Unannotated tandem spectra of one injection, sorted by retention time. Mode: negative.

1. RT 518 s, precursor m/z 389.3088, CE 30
mass, Abundance
56.2228, 9
59.0139, 100
87.0089, 10
99.0450, 10
146.5174, 8
163.5993, 8
382.5724, 8

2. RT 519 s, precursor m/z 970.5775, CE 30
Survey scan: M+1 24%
mass, Abundance
119.0363, 24
122.9618, 29
141.0172, 100
379.3926, 25

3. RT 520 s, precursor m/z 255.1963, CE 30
mass, Abundance
52.0241, 7
255.1977, 100

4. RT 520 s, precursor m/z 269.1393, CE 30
mass, Abundance
167.0729, 100

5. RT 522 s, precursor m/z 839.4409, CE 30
mass, Abundance
172.1279, 5
253.2183, 11
267.2346, 6
275.2014, 57
276.2055, 19
277.2173, 12
279.2339, 22
281.2480, 44
282.2533, 18
301.1665, 100
302.1666, 7
757.4946, 8
765.5260, 19

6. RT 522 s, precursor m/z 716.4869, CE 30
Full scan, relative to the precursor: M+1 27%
mass, Abundance
93.1220, 29
241.2181, 41
253.2189, 55
254.2215, 28
267.2345, 100
281.2492, 31
716.4883, 44

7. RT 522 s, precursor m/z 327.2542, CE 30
mass, Abundance
59.0139, 62
87.0351, 31
327.2563, 100

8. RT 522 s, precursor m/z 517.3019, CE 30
mass, Abundance
59.0140, 100
61.2079, 75
119.8038, 91
382.8676, 89

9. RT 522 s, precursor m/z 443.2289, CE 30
mass, Abundance
52.0950, 31
59.0139, 100
62.8756, 27
63.8493, 36
184.1932, 29
195.3800, 34

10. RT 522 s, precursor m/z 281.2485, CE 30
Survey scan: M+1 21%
mass, Abundance
281.1404, 1
281.1826, 1
281.2485, 100
281.3120, 1
281.3303, 1

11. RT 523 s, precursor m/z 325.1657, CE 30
mass, Abundance
72.5346, 100

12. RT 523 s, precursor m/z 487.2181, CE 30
mass, Abundance
59.0138, 100
65.0852, 50
76.6840, 47
399.1217, 50

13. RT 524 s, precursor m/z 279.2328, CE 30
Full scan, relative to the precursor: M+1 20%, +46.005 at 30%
mass, Abundance
62.7740, 11
279.2328, 100

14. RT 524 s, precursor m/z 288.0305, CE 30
mass, Abundance
59.0138, 100
185.9621, 4
203.9732, 12
227.9728, 17
228.9809, 6

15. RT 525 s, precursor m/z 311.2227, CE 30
mass, Abundance
158.0787, 70
196.0642, 48
311.2208, 100

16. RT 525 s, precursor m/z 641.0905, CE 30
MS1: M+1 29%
mass, Abundance
81.7938, 73
82.4579, 100
84.8695, 76
92.1197, 78
153.3995, 87
237.6404, 76
405.3011, 82

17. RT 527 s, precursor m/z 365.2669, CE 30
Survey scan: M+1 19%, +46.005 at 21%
mass, Abundance
50.6585, 21
55.5424, 20
58.3926, 19
59.0141, 21
65.6056, 23
176.2006, 26
283.2635, 100

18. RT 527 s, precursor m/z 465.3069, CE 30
mass, Abundance
52.4113, 27
59.0139, 100
72.7150, 28
74.0755, 22
76.2017, 28
95.8250, 23
105.6677, 24
181.0926, 24
278.3760, 22

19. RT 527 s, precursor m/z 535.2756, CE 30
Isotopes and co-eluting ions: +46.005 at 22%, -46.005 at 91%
mass, Abundance
61.9886, 100
67.2120, 72
73.1581, 89
146.4150, 79
177.8997, 89
448.7348, 79

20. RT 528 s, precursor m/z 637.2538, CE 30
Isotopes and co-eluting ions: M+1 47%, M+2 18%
mass, Abundance
493.1350, 68
561.2023, 100
577.2347, 95
578.2296, 15

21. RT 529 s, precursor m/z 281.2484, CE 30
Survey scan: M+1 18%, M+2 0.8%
mass, Abundance
87.0088, 1
281.2485, 100

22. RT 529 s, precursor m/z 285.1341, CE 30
mass, Abundance
59.0139, 100

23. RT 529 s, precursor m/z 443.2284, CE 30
mass, Abundance
56.2285, 23
59.0138, 100
64.4958, 28
71.5463, 36
82.6194, 28
113.0612, 42
283.7715, 28

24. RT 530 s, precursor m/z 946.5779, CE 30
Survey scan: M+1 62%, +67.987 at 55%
mass, Abundance
112.9337, 11
141.0168, 100
303.2324, 13
943.3245, 12

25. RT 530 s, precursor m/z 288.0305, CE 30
mass, Abundance
59.0138, 100
185.9634, 5
203.9729, 12
227.9730, 14
228.9801, 5

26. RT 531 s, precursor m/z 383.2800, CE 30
mass, Abundance
59.0139, 38
177.0355, 24
185.0676, 25
383.2828, 100

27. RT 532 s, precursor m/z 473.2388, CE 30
mass, Abundance
59.0138, 100
87.0082, 14
143.0723, 13
237.1684, 16

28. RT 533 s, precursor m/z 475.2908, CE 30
mass, Abundance
57.0349, 29
59.0138, 100
67.9542, 26
87.0087, 27
97.0659, 33
112.9860, 27
145.0514, 43
333.1145, 27

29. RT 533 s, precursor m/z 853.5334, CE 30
mass, Abundance
257.2281, 20
258.2322, 25
259.2347, 16
267.2337, 56
268.2373, 68
269.2379, 43
301.2173, 100
302.2211, 99
303.2252, 64
304.2264, 19
645.5376, 14
779.5325, 48

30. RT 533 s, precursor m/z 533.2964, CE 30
mass, Abundance
59.0141, 100
87.0086, 68
97.0219, 64
97.0659, 80
113.0619, 63
119.0610, 58
134.8449, 69
145.0509, 79
192.9953, 55
206.8804, 63
290.1758, 66
405.0437, 64

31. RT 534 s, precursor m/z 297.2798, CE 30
mass, Abundance
55.0565, 24
63.9755, 25
225.9585, 24
253.1820, 23
264.0759, 22
297.2809, 100

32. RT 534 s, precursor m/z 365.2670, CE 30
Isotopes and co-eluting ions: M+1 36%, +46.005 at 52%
mass, Abundance
52.9388, 20
213.2013, 21
214.8959, 19
283.2648, 100

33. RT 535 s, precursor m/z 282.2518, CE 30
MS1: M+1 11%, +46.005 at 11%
mass, Abundance
65.9048, 9
69.0907, 8
114.6217, 9
282.2520, 100

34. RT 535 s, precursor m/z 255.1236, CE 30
mass, Abundance
87.0087, 73
255.1248, 100

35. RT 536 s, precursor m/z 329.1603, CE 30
mass, Abundance
59.0139, 100
62.7995, 19
69.6385, 19
69.6452, 21
77.8401, 21
87.0091, 37
255.6881, 21
292.5790, 21
329.1635, 60

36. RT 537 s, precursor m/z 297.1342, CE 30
mass, Abundance
98.0182, 73
140.8460, 80
215.0931, 83
297.1320, 100

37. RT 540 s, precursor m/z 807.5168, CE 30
mass, Abundance
152.9966, 16
257.2279, 19
269.2488, 15
295.2641, 48
301.2175, 100
807.5185, 40

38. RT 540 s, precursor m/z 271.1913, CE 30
mass, Abundance
59.0139, 48
271.1920, 100

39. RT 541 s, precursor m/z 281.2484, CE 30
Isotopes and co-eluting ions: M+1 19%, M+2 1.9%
mass, Abundance
281.1410, 1
281.1829, 1
281.2486, 100
281.3304, 1

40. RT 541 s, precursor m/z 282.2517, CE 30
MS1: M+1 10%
mass, Abundance
66.4892, 6
105.5665, 6
180.6536, 7
181.5798, 7
201.0259, 10
282.2512, 100

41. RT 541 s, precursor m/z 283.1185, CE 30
mass, Abundance
83.0502, 100

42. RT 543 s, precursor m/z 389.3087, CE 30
mass, Abundance
59.0138, 100
87.0091, 15
195.0302, 7
278.7437, 7

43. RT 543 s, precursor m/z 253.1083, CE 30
mass, Abundance
59.4261, 27
75.5102, 26
75.5167, 24
209.1549, 100

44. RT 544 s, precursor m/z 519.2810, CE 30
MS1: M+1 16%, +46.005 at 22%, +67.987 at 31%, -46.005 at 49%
mass, Abundance
55.9954, 39
59.0137, 100
83.9111, 39
85.1185, 50
95.1113, 42
113.0612, 53
239.1220, 59
283.3475, 42

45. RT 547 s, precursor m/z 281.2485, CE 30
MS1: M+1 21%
mass, Abundance
281.1405, 1
281.1825, 1
281.2486, 100
281.3305, 1

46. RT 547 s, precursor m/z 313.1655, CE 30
mass, Abundance
59.0138, 100
313.1658, 42

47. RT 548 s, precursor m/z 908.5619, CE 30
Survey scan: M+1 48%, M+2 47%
mass, Abundance
112.7919, 10
131.8761, 9
141.0170, 100
142.3556, 10
155.3315, 11
163.6052, 10
267.5887, 11

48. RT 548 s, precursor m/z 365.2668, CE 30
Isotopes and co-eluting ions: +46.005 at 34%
mass, Abundance
57.4798, 34
119.6031, 33
121.0293, 39
182.7315, 34
283.2657, 100
365.2675, 34

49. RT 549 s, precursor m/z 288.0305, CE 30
mass, Abundance
59.0138, 100
185.9625, 5
203.9729, 12
227.9735, 14
228.9807, 4

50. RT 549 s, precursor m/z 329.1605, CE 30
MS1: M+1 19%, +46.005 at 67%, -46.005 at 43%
mass, Abundance
59.0138, 100
87.0089, 26
143.0716, 45
201.8331, 27
242.0785, 29
307.0237, 29
329.1642, 62

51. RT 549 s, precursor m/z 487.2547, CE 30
mass, Abundance
53.0201, 40
59.0138, 100
112.9863, 45
128.1637, 41
280.8647, 41

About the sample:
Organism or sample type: Caenorhabditis elegans
Instrument: Thermo Orbitrap ID-X Tribrid
Time: day 1 adult
Medium: NGM plates with OP50, 51 mM NaCl
Material: whole worms (day 1 adults)
Method: negative mode lipidomics, C18
Genotype: osm-8(dr170) mutant
Sample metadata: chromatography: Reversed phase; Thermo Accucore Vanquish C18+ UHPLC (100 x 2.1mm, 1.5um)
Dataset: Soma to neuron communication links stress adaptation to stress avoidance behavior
